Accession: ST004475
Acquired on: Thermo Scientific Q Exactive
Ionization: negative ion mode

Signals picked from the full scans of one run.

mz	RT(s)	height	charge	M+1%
387.118	610	3.7e4	-	-
167.973	611	3.7e4	-	-
163.025	613	3.1e4	-	-
141.071	613	1.9e5	-	-
402.995	613	1.9e5	1	12
96.960	614	3.5e5	-	-
97.000	614	2.9e5	-	-
194.906	614	2.7e5	-	-
78.982	614	9.5e4	-	-
240.977	614	6.5e4	-	-
168.113	614	3.4e4	-	-
504.943	615	3.2e4	-	-
156.999	616	7.7e4	-	-
425.146	616	3.3e4	-	-
241.960	616	4.9e4	-	-
128.045	616	4.0e4	-	-
252.924	617	3.2e4	-	-
132.086	618	6.4e4	-	-
179.038	619	2.1e5	-	-
136.863	619	3.2e4	-	-
156.999	619	8.1e4	-	-
140.964	620	1.6e5	-	-
78.937	620	6.8e4	-	-
190.936	620	3.4e4	-	-
96.960	621	3.0e5	-	-
156.999	622	7.5e4	-	-
83.001	622	3.6e4	-	-
141.070	624	1.9e5	-	-
179.038	626	2.2e5	-	-
97.000	627	1.9e5	-	-
652.171	627	5.9e4	1	25
105.955	627	3.8e4	-	-
156.999	628	8.2e4	-	-
140.963	630	1.9e5	-	-
83.001	630	4.4e4	-	-
535.084	630	4.0e4	-	-
234.976	633	6.8e4	-	-
613.139	633	6.7e4	-	-
667.065	634	3.1e5	1	20
333.029	634	2.2e5	2	21
334.026	634	1.1e5	2	22
156.999	634	9.0e4	-	-
633.127	634	6.2e4	-	-
620.020	634	3.3e4	-	-
306.067	635	5.2e4	-	-
669.060	636	1.3e5	1	26
305.571	636	1.1e5	-	-
105.955	636	4.9e4	-	-
78.937	636	4.7e4	-	-
764.050	636	3.5e4	-	-
306.040	636	3.9e4	-	-
189.040	636	3.3e4	-	-
148.907	640	5.0e4	-	-
141.070	640	1.9e5	-	-
402.011	640	3.2e4	-	-
115.004	641	5.1e4	-	-
78.981	643	4.5e4	-	-
141.071	643	1.7e5	-	-
105.017	643	1.2e5	-	-
423.030	643	9.5e4	1	15
156.999	643	7.4e4	-	-
136.863	643	3.2e4	-	-
140.964	645	1.9e5	-	-
96.939	645	1.2e5	-	-
481.977	645	7.3e4	-	-
156.999	645	6.9e4	-	-
78.982	646	3.6e4	-	-
141.071	649	1.9e5	-	-
156.999	650	7.3e4	-	-
140.963	650	1.6e5	-	-
96.939	650	9.6e4	-	-
97.000	656	1.0e5	-	-
298.932	657	6.7e4	-	-
179.038	658	2.1e5	-	-
521.983	660	6.7e4	-	-
442.017	660	5.7e4	-	-
83.049	660	3.7e4	-	-
97.000	663	9.6e4	-	-
535.084	665	1.6e5	2	39
179.038	667	2.1e5	-	-
156.999	667	7.4e4	-	-
140.963	668	1.8e5	-	-
217.108	672	3.2e4	-	-
140.964	674	1.8e5	-	-
156.999	674	8.1e4	-	-
104.021	674	5.7e4	-	-
265.057	676	4.9e4	-	-
83.049	676	4.2e4	-	-
145.154	676	3.2e4	-	-
227.101	678	1.1e5	-	-
146.102	682	1.8e5	-	-
97.000	683	7.9e4	-	-
83.001	683	3.8e4	-	-
105.955	683	3.4e4	-	-
289.129	684	3.1e4	-	-
156.999	686	8.1e4	-	-
98.974	688	4.6e4	-	-
83.001	688	3.7e4	-	-
83.049	689	4.2e4	-	-
181.947	689	3.3e4	-	-
96.939	692	5.3e4	-	-
141.071	693	1.8e5	-	-
136.863	693	3.2e4	-	-
97.001	697	5.3e4	-	-
155.874	697	4.4e4	-	-
83.001	698	4.3e4	-	-
140.963	699	1.7e5	-	-
98.974	699	3.9e4	-	-
156.999	702	8.6e4	-	-
115.004	702	4.5e4	-	-
97.000	703	5.9e4	-	-
83.049	703	3.8e4	-	-
140.963	703	1.7e5	-	-
141.071	705	1.3e5	-	-
97.001	705	4.6e4	-	-
105.955	705	3.2e4	-	-
140.963	707	1.7e5	-	-
98.974	707	4.0e4	-	-
115.004	709	4.1e4	-	-
140.963	710	1.5e5	-	-
141.070	711	1.7e5	-	-
97.000	711	5.9e4	-	-
105.955	712	3.3e4	-	-
98.974	713	3.5e4	-	-
140.963	714	1.7e5	-	-
136.863	714	3.5e4	-	-
96.939	715	5.8e4	-	-
98.974	716	3.2e4	-	-
97.001	717	5.7e4	-	-
83.050	717	3.5e4	-	-
156.999	717	8.3e4	-	-
140.963	718	1.7e5	-	-
98.974	720	3.3e4	-	-
136.863	721	3.6e4	-	-
98.974	724	3.0e4	-	-
83.049	725	4.4e4	-	-
141.071	726	1.7e5	-	-
98.974	727	3.2e4	-	-
141.071	729	1.6e5	-	-
140.963	730	1.7e5	-	-
146.966	731	3.1e5	-	-
140.963	734	1.6e5	-	-
105.955	736	3.5e4	-	-
185.155	740	3.7e4	-	-
140.963	741	1.9e5	-	-
83.001	741	4.5e4	-	-
98.974	742	3.6e4	-	-
156.999	742	8.0e4	-	-
180.924	744	4.4e4	-	-
140.963	744	1.6e5	-	-
141.070	745	1.9e5	-	-
96.939	746	6.3e4	-	-
98.974	746	3.6e4	-	-
105.955	747	4.1e4	-	-
140.963	749	1.5e5	-	-
156.999	749	8.6e4	-	-
364.961	749	3.3e4	-	-
277.129	750	5.3e4	-	-
233.103	750	4.6e4	-	-
218.006	751	8.0e4	-	-
177.077	751	3.9e4	-	-
215.092	751	8.1e4	-	-
203.093	751	4.0e4	-	-
141.072	752	9.1e4	-	-
127.997	752	6.3e4	-	-
140.963	752	2.2e5	-	-
96.939	752	6.3e4	-	-
83.001	752	4.4e4	-	-
120.987	752	3.1e4	-	-
231.087	753	5.2e4	-	-
282.958	754	1.0e5	-	-
141.071	755	2.1e5	-	-
105.955	755	4.4e4	-	-
223.020	756	1.6e5	-	-
158.082	756	7.0e4	-	-
172.098	756	5.3e4	-	-
224.803	756	4.1e4	-	-
161.082	756	3.2e4	-	-
121.072	756	3.1e4	-	-
220.996	757	3.2e4	-	-
96.939	758	4.9e4	-	-
291.145	758	3.9e4	-	-
83.001	758	3.4e4	-	-
140.964	758	7.9e4	-	-
260.976	759	9.8e4	-	-
202.026	759	5.3e4	-	-
156.999	761	8.4e4	-	-
141.071	762	2.1e5	-	-
132.868	762	1.4e5	-	-
134.865	762	8.4e4	-	-
136.863	763	3.4e4	-	-
140.963	764	2.0e5	-	-
96.939	764	5.8e4	-	-
141.070	764	1.4e5	-	-
246.981	764	5.3e4	-	-
299.006	764	3.5e4	-	-
184.098	765	8.7e4	-	-
143.991	766	6.2e4	-	-
134.866	766	5.3e4	-	-
187.061	766	5.0e4	-	-
105.955	766	4.3e4	-	-
273.134	766	3.5e4	-	-
203.023	766	5.4e4	-	-
175.061	767	7.7e4	-	-
129.077	767	4.5e4	-	-
204.971	767	5.6e4	-	-
143.916	768	1.3e5	-	-
205.072	768	5.7e4	-	-
131.035	769	1.0e5	-	-
99.006	771	2.5e5	-	-
161.046	771	1.1e5	-	-
191.056	771	7.7e4	-	-
177.040	771	5.6e4	-	-
132.982	771	3.2e4	-	-
83.001	772	3.7e4	-	-
115.004	773	8.4e4	-	-
98.972	773	4.4e4	-	-
203.056	774	4.6e4	-	-
175.025	776	5.2e4	-	-
98.025	776	2.4e5	-	-
116.035	776	1.3e5	-	-
124.052	776	8.7e4	-	-
130.051	776	8.5e4	-	-
158.082	776	7.0e4	-	-
269.212	776	6.9e4	-	-
144.067	776	6.7e4	-	-
118.051	776	4.9e4	-	-
189.040	776	4.8e4	-	-
92.035	776	4.6e4	-	-
172.098	776	4.5e4	-	-
77.015	776	3.5e4	-	-
105.955	777	3.7e4	-	-
179.038	779	2.3e5	-	-
171.911	779	3.6e4	-	-
163.025	779	3.3e4	-	-
205.035	779	3.3e4	-	-
114.934	779	6.3e4	-	-
136.892	780	8.2e4	-	-
196.976	780	4.6e4	-	-
134.895	781	2.5e5	-	-
195.906	781	1.7e5	1	10
140.963	781	1.5e5	-	-
160.935	781	1.4e5	-	-
159.939	781	6.6e4	-	-
192.911	781	5.1e4	-	-
174.934	781	3.3e4	-	-
158.939	781	3.3e5	-	-
99.926	781	2.0e5	-	-
236.953	781	6.9e4	-	-
115.921	781	6.2e4	-	-
118.927	781	3.6e4	-	-
117.929	782	1.5e5	-	-
196.895	782	1.3e5	-	-
294.993	782	9.6e4	-	-
173.009	782	3.6e4	-	-
111.009	783	2.4e5	-	-
97.000	784	1.0e5	-	-
505.988	784	9.2e4	-	-
78.981	784	3.5e4	-	-
156.999	784	1.1e5	-	-
140.964	785	1.5e5	-	-
176.936	785	1.1e5	-	-
96.939	785	1.0e5	-	-
314.906	785	5.2e4	-	-
194.946	785	2.5e5	-	-
254.913	785	3.4e4	-	-
190.935	785	3.1e4	-	-
174.947	787	2.7e5	-	-
155.064	787	3.1e4	-	-
141.071	787	1.5e5	-	-
97.000	787	1.1e5	-	-
78.981	787	3.4e4	-	-
105.955	787	3.3e4	-	-
159.965	789	8.3e4	-	-
98.974	789	7.1e4	-	-
336.888	789	5.0e4	-	-
140.963	790	1.5e5	-	-
96.939	790	1.0e5	-	-
97.001	790	7.9e4	-	-
83.001	790	3.7e4	-	-
78.936	790	3.4e4	-	-
156.999	790	1.1e5	-	-
115.004	792	3.5e4	-	-
83.050	796	3.5e4	-	-
105.955	796	3.1e4	-	-
96.939	797	7.3e4	-	-
140.964	798	1.3e5	-	-
96.939	799	8.0e4	-	-
154.940	800	3.6e4	-	-
141.071	801	1.4e5	-	-
179.038	802	2.5e5	-	-
141.070	805	1.4e5	-	-
115.004	806	3.4e4	-	-
105.955	806	3.0e4	-	-
141.071	807	1.3e5	-	-
140.964	809	1.5e5	-	-
154.940	809	3.6e4	-	-
83.001	809	3.5e4	-	-
115.004	809	3.2e4	-	-
143.108	809	1.5e5	-	-
96.939	809	6.5e4	-	-
140.963	810	1.4e5	-	-
97.000	811	6.3e4	-	-
83.049	811	3.8e4	-	-
141.071	812	1.5e5	-	-
155.064	812	3.7e4	-	-
105.955	813	3.2e4	-	-
83.001	816	3.6e4	-	-
96.939	816	6.0e4	-	-
140.963	817	1.5e5	-	-
154.940	818	3.8e4	-	-
141.070	820	1.5e5	-	-
97.000	820	5.7e4	-	-
115.004	820	3.5e4	-	-
155.064	828	3.7e4	-	-
141.071	829	1.5e5	-	-
97.000	829	5.6e4	-	-
83.049	829	3.6e4	-	-
140.963	830	1.1e5	-	-
98.974	830	3.4e4	-	-
121.073	830	3.3e4	-	-
105.955	835	3.5e4	-	-
155.064	836	3.6e4	-	-
140.964	837	1.5e5	-	-
96.939	837	5.3e4	-	-
154.940	837	3.8e4	-	-
83.001	837	3.7e4	-	-
98.974	838	3.4e4	-	-
97.000	839	5.2e4	-	-
97.000	845	4.9e4	-	-
141.071	846	1.5e5	-	-
156.999	846	1.2e5	-	-
140.964	847	1.4e5	-	-
176.984	848	3.3e4	-	-
96.939	851	4.8e4	-	-
140.963	854	1.5e5	-	-
140.963	859	1.5e5	-	-
141.071	861	1.4e5	-	-
155.064	861	3.4e4	-	-
83.050	861	3.2e4	-	-
105.955	864	3.7e4	-	-
96.939	864	4.5e4	-	-
141.071	869	1.4e5	-	-
140.963	872	1.5e5	-	-
141.071	875	1.5e5	-	-
155.063	875	3.8e4	-	-
105.955	876	3.6e4	-	-
141.071	879	1.3e5	-	-
97.001	879	3.7e4	-	-
155.064	879	3.2e4	-	-
142.996	882	3.1e4	-	-
140.963	883	1.2e5	-	-
154.941	885	3.4e4	-	-
83.001	885	3.1e4	-	-
105.955	885	3.0e4	-	-
96.939	886	3.9e4	-	-
140.963	895	1.5e5	-	-
140.963	898	1.5e5	-	-
204.971	901	5.6e4	-	-
141.071	903	1.5e5	-	-
116.035	905	1.4e5	-	-
130.051	905	7.8e4	-	-
118.051	905	6.0e4	-	-
144.067	905	5.9e4	-	-
92.034	905	5.5e4	-	-
158.082	905	5.3e4	-	-
77.015	905	4.2e4	-	-
83.001	905	3.8e4	-	-
76.012	905	3.4e4	-	-
172.098	905	3.3e4	-	-
198.954	905	5.6e4	-	-
143.991	907	6.0e4	-	-
141.071	908	1.4e5	-	-
280.957	911	3.5e4	-	-
246.981	912	5.2e4	-	-
140.964	912	1.3e5	-	-
156.999	912	1.2e5	-	-
140.963	915	1.5e5	-	-
181.009	915	6.7e4	-	-
96.939	915	4.7e4	-	-
154.940	915	3.8e4	-	-
83.001	915	3.6e4	-	-
141.070	920	1.6e5	-	-
97.000	921	5.2e4	-	-
155.064	922	3.2e4	-	-
141.071	922	1.7e5	-	-
134.865	922	8.5e4	-	-
132.868	923	1.4e5	-	-
226.801	923	3.2e4	-	-
224.803	923	8.9e4	-	-
134.866	923	6.3e4	-	-
213.015	923	6.0e4	-	-
136.863	923	4.1e4	-	-
83.001	923	3.6e4	-	-
120.987	923	3.1e4	-	-
147.947	924	3.0e5	-	-
96.939	924	5.7e4	-	-
105.955	924	4.9e4	-	-
203.056	924	4.1e4	-	-
154.940	924	3.7e4	-	-
